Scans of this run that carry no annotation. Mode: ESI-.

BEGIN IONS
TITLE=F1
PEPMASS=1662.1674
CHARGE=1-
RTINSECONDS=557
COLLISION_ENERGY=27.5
168.0589 16
177.4679 15
200.9799 17
233.8034 20
279.2337 100
281.2486 22
303.2337 99
307.2656 36
343.1642 22
502.2246 28
546.6461 30
1312.3143 29
END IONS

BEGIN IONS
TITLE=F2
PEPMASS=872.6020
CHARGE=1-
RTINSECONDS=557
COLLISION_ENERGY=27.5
89.0250 100
89.1145 5
91.9721 7
91.9782 16
112.9870 30
279.2329 20
END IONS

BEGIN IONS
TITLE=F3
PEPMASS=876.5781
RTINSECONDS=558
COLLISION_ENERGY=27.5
79.9364 25
90.9834 31
91.9778 66
201.8333 28
281.2259 61
283.2654 100
325.2158 38
373.2413 29
375.1025 30
870.9500 35
END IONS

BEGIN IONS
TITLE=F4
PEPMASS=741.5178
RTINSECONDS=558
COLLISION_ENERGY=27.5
91.9746 67
91.9795 17
134.0711 13
211.9766 14
212.7976 15
241.2189 37
256.2353 25
257.2394 23
263.7787 14
288.2926 100
289.2965 84
303.2334 24
304.2365 40
305.2393 31
376.2073 14
429.6557 17
455.8302 15
642.3990 15
END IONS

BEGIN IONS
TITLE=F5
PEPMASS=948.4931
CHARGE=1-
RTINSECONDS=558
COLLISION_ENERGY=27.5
91.9717 59
91.9778 100
146.9406 45
289.0176 36
313.9253 29
668.2662 36
738.8989 37
END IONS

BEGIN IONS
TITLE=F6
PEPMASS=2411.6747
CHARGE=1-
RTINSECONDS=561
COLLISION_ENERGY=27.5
188.7108 29
203.8250 25
209.9756 27
225.6298 28
279.2333 100
280.2386 28
299.7723 31
362.5046 37
363.7616 38
442.2957 30
692.6846 40
698.3748 41
730.9857 43
736.1671 39
751.1903 39
769.6165 41
778.9980 45
1363.3975 44
2359.4570 61
END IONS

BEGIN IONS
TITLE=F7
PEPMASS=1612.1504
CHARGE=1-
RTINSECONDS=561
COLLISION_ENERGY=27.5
279.2331 100
281.2487 40
506.3280 6
768.5553 36
END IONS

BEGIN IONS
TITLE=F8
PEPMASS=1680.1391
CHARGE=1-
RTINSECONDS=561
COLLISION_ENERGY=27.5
208.0146 34
212.4318 32
218.8088 32
226.5717 34
279.2330 100
631.0693 49
902.3610 50
1044.2255 55
1092.8375 45
1412.1694 51
1479.2062 58
1576.6486 61
END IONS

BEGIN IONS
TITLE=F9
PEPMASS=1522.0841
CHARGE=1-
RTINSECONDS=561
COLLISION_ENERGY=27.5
255.2337 21
259.2411 8
281.2487 27
301.4156 7
303.2327 100
310.7939 6
340.4260 7
460.9591 7
738.5109 11
1293.6528 8
END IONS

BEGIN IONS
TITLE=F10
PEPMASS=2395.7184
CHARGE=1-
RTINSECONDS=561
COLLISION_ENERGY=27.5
241.0497 7
248.2408 7
279.2328 100
280.2363 13
281.2488 47
303.9872 8
339.1210 8
625.3723 10
742.6107 9
768.5560 42
769.5598 16
END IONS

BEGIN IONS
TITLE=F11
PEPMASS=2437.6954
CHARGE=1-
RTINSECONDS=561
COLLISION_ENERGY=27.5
195.9105 34
196.0000 32
216.3651 27
236.2028 34
242.0555 30
248.7158 28
279.2321 100
284.4559 34
741.1131 52
768.5566 48
1178.6814 47
2281.0813 64
END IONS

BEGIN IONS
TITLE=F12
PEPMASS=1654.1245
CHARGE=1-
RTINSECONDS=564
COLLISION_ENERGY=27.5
113.9836 24
130.7999 29
135.3739 30
167.5105 30
178.1878 32
219.3420 35
228.9135 39
279.2331 100
387.4410 44
458.3088 47
571.5970 49
662.1602 47
689.0018 55
1386.1288 61
END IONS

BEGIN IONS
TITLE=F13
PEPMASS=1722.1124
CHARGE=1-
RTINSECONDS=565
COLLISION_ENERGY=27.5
151.8119 50
422.2628 78
489.7978 90
743.2961 96
808.5436 97
1238.5538 100
END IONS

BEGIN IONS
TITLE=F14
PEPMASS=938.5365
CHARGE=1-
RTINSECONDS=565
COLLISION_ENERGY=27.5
91.9745 51
103.9185 9
112.9871 100
289.1261 10
627.2559 11
926.2477 12
END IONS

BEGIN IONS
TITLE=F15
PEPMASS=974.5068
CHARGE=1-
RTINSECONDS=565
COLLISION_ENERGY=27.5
91.9741 100
120.0093 22
146.9400 77
376.1855 22
437.9877 23
712.6124 22
END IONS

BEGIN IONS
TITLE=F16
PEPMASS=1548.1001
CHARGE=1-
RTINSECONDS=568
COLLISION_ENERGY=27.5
124.3428 19
130.8541 16
281.2475 54
303.2333 100
338.8572 18
405.6653 20
830.7571 18
END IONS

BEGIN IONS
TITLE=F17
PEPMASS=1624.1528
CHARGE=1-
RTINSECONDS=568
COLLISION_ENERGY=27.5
112.9867 100
123.9062 36
128.2158 32
144.0246 38
147.7987 36
180.9793 45
185.7134 43
187.0235 44
298.4379 54
303.2318 55
382.5338 53
386.0925 55
493.3974 66
729.6935 57
874.2451 66
905.1727 62
1133.5403 78
1199.2540 74
END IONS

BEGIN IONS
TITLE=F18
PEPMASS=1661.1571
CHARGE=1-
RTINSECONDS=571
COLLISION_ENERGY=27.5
168.0439 6
255.2333 60
256.2369 10
285.2586 19
303.2333 5
329.2489 100
330.2529 23
418.1971 4
480.3117 18
792.5549 26
793.5537 23
END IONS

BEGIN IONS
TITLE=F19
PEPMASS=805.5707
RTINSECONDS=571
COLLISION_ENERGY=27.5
91.9737 67
155.9836 18
255.2348 36
256.2368 36
257.2380 23
278.0886 17
279.2330 75
280.2374 100
281.2396 67
END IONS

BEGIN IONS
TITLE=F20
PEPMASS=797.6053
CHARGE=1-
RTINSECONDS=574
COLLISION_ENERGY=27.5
168.0440 3
241.2178 34
288.2927 100
466.2951 3
737.5843 7
END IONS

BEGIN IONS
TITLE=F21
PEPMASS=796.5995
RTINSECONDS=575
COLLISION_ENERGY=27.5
168.0445 3
241.2177 33
287.2865 100
466.2939 4
736.5779 6
END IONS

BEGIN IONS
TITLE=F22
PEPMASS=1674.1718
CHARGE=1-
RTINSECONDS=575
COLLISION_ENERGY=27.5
118.8877 45
165.6704 59
170.3462 43
275.1218 57
329.2487 100
382.3979 60
615.9810 70
733.9079 82
863.7891 79
1532.2083 90
END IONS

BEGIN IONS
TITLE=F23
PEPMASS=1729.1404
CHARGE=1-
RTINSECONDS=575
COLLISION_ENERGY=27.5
123.3408 48
129.7075 38
145.9154 50
282.5457 69
325.0814 57
400.4635 66
762.3010 87
1085.4480 100
1491.2393 86
END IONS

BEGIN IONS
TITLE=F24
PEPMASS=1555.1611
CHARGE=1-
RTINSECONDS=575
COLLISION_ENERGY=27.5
112.1659 25
132.9371 22
147.8979 21
149.7351 27
179.1871 26
267.6229 33
279.2340 98
288.2939 100
324.0594 46
420.7281 37
585.5378 41
805.3650 46
955.7260 49
END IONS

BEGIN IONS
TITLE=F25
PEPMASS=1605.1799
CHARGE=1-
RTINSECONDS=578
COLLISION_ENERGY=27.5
168.0439 4
179.9567 4
183.3765 3
213.1569 4
224.0695 5
228.3675 4
241.2180 26
255.2331 38
260.2265 4
285.2589 14
287.2861 8
288.2930 100
326.7910 4
329.2493 76
330.5974 4
466.2963 7
480.3099 13
737.5852 31
792.5502 35
1188.6934 6
1469.8541 6
END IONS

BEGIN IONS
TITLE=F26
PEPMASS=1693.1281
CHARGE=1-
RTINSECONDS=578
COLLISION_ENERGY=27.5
152.9971 11
223.0022 11
241.0125 37
259.0223 4
259.2438 4
283.2646 45
284.2678 9
297.0388 5
303.2333 42
304.2368 11
419.2572 20
420.2602 5
439.2260 3
581.3101 19
582.3142 8
599.3236 5
885.5515 100
886.5547 86
END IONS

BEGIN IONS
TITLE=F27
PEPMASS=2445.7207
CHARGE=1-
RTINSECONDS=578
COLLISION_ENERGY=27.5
168.8901 3
241.0128 11
255.2337 7
283.2640 23
303.2335 19
305.2504 5
329.2482 7
419.2580 8
581.3092 14
613.1665 5
885.5499 100
886.5508 24
END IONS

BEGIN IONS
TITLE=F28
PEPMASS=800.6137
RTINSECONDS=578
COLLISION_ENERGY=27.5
63.9491 5
91.9725 37
91.9788 24
98.0131 9
162.0450 7
241.2179 28
242.2219 31
243.2236 18
288.2928 81
289.2961 100
290.2993 61
291.3032 19
344.1605 9
END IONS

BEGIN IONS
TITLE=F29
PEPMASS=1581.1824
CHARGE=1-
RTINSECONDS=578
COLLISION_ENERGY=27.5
131.5666 9
136.4774 9
144.2695 10
178.0493 10
178.0948 12
210.7769 10
228.9703 11
241.2183 30
255.2340 31
255.7129 14
268.9704 13
279.2333 29
279.2898 14
288.2933 100
289.2959 19
305.2491 91
306.2530 25
367.2672 15
589.5105 17
768.5469 27
769.5638 20
1145.0035 19
1476.8417 20
END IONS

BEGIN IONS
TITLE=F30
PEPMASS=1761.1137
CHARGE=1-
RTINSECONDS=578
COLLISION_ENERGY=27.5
122.0292 4
134.6604 4
152.9971 6
175.4853 5
220.0171 6
223.0041 9
241.0126 30
252.7709 6
283.2639 24
284.2672 7
303.2327 26
419.2575 12
420.2557 8
487.9366 7
501.2401 6
581.3099 11
749.0011 7
841.6746 9
885.5515 100
886.5553 57
1414.1013 8
1552.0961 8
END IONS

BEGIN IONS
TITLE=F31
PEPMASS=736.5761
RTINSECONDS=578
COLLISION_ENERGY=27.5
58.8975 6
70.9515 6
91.9726 35
91.9788 20
216.1948 8
241.2173 47
255.2327 10
287.2865 100
360.1443 7
END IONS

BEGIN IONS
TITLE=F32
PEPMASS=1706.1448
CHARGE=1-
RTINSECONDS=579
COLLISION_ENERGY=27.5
137.7517 10
147.0536 9
193.8673 11
216.7498 13
241.0124 25
258.9004 16
262.4307 14
283.2636 15
303.2354 18
344.7613 15
419.2565 29
445.1941 17
524.2057 17
885.5559 100
END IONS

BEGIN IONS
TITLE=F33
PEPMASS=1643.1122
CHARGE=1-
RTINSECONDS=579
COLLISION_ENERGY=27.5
132.7974 10
152.9964 18
171.6931 12
173.7433 13
241.0122 34
241.2461 14
256.1458 15
283.2655 41
299.3401 13
303.2331 38
419.2549 23
845.0558 22
885.5383 100
886.5540 80
1003.0668 19
1135.8695 20
1198.2642 21
1334.1804 21
END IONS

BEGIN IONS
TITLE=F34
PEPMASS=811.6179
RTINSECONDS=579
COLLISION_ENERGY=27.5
59.0139 5
62.0342 3
64.0762 4
91.9717 12
91.9782 21
168.0440 5
176.8350 4
240.2926 4
241.2179 18
259.2440 6
260.2449 5
288.2929 51
303.2332 100
304.2364 72
409.8300 4
447.3110 5
464.3139 9
465.3183 11
466.2922 4
751.5499 8
END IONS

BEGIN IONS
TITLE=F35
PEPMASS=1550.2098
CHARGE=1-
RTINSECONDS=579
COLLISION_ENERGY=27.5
123.6577 9
138.4863 9
143.6746 8
223.1075 16
241.2184 41
288.2923 100
300.6458 13
310.5792 14
349.9060 14
737.5845 46
745.5976 16
END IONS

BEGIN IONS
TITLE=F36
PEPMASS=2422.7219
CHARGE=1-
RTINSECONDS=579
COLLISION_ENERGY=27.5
170.1310 11
239.0055 13
283.2651 29
303.2345 20
305.2519 14
506.5433 16
568.6298 17
685.0041 17
703.5851 16
885.5538 100
886.5668 25
END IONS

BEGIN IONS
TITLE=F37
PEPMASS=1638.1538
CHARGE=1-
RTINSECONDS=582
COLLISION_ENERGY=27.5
241.0124 17
255.2325 9
256.2364 3
279.2344 4
283.2652 24
303.2336 23
305.2494 15
306.2515 3
329.2477 13
330.2534 3
419.2610 12
581.3066 13
599.3177 4
693.5428 4
885.5501 100
886.5476 5
1249.4622 4
1259.8313 4
END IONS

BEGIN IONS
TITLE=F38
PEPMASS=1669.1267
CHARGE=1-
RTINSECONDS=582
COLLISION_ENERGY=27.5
152.9967 5
223.0019 5
241.0113 19
283.2647 25
303.2338 27
419.2578 11
581.3063 15
599.3196 3
842.2158 4
885.5503 100
1289.4856 3
1319.2980 4
END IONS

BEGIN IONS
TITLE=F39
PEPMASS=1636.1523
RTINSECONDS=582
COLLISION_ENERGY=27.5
157.5661 9
170.0875 7
188.7755 9
230.9971 10
255.2331 66
279.2323 30
285.2596 13
305.2486 100
329.2480 76
396.7873 12
768.5574 32
792.5526 24
1168.0237 14
1268.1411 13
END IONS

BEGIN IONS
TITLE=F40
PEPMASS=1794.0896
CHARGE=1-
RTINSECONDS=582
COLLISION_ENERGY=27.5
137.7104 4
152.9960 6
156.8995 5
223.0028 7
241.0120 30
275.9761 8
283.2628 39
303.2330 32
353.4631 6
378.4170 9
419.2562 17
433.8859 7
581.3090 19
885.5518 100
886.5558 43
END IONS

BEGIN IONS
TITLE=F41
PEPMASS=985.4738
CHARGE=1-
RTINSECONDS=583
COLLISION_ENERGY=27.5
80.9613 7
91.9752 100
240.2225 7
312.9408 9
447.0343 8
503.1234 9
513.6616 9
549.5023 8
END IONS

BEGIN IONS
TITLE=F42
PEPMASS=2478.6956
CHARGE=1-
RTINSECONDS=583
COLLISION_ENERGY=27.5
182.4592 10
241.0116 27
283.2643 56
284.2698 12
295.2458 12
303.2339 31
387.0237 13
419.2545 24
458.6024 14
474.4030 17
486.9632 13
885.5526 100
886.5585 59
1214.6161 17
2167.0776 21
END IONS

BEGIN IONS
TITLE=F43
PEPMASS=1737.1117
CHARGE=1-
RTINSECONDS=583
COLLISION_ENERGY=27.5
130.3314 10
147.6951 11
152.4827 10
157.8758 12
199.3641 16
213.5754 16
218.3346 13
241.0105 25
255.1966 15
283.2627 16
303.2315 26
381.8896 15
531.4007 20
614.2040 19
885.5552 100
1302.5094 23
1635.3938 23
END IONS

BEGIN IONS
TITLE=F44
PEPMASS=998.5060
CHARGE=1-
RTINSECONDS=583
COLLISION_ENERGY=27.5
91.9717 54
91.9780 100
93.1131 31
146.9400 47
168.1763 27
300.9872 29
554.0096 33
END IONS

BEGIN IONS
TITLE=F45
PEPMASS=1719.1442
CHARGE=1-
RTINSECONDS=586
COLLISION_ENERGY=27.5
152.9963 7
194.4811 5
241.0128 29
283.2644 43
301.5768 6
303.2023 5
303.2329 31
315.7522 5
324.5291 6
379.8044 6
419.2582 25
420.2616 6
555.4730 7
581.3134 17
885.5488 100
886.5536 68
987.0480 7
END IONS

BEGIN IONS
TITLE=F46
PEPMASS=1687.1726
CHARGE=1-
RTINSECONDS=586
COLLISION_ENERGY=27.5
127.1358 11
132.3283 11
231.9052 16
255.2323 26
281.2487 46
285.2589 21
329.2484 100
330.2510 22
397.2005 16
505.3734 19
556.7418 19
561.1454 20
583.3362 20
792.9904 22
958.7427 22
1045.9561 23
1672.5168 26
END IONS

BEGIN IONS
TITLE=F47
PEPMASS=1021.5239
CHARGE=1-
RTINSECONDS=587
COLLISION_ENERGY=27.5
91.9729 48
91.9791 28
102.0029 18
187.2216 19
241.0123 31
283.2644 22
303.2338 57
374.0355 16
486.7250 16
541.0408 19
885.5505 100
END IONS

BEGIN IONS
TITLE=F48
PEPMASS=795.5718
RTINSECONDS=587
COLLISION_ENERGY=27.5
73.9493 13
91.9732 48
94.0412 12
123.1447 14
279.2308 18
281.2494 53
282.2514 28
305.2485 100
306.2522 69
396.1587 17
423.1936 15
530.6590 15
639.8874 15
END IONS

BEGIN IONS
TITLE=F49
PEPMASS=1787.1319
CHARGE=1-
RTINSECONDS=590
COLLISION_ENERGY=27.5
141.8806 40
161.0789 31
202.3628 39
219.8014 41
283.2654 55
324.4955 53
366.8271 51
493.3543 64
540.7272 48
549.3204 58
579.3907 51
630.2096 67
666.1160 69
885.5535 100
886.5573 77
1427.4056 66
1448.8861 71
END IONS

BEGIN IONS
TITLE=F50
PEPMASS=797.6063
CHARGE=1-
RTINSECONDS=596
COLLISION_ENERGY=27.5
241.2176 36
288.2926 100
466.2926 4
737.5835 6
END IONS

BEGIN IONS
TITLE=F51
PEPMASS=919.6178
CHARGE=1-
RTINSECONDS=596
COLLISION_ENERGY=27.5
83.1030 3
91.9774 11
112.9872 100
168.0445 5
247.9532 4
316.1538 4
340.9601 3
685.6335 4
791.6056 17
END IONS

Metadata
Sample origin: Mus musculus
Acquired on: Thermo Q Exactive Orbitrap
Medium: high-fat diet
Treatment: dimethyl fumarate
Material: blood plasma
Run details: sample source: Plasma; chromatography: Reversed phase; Thermo Acclaim C30 (150 x 2.1mm,3um); diet: HFD
Title: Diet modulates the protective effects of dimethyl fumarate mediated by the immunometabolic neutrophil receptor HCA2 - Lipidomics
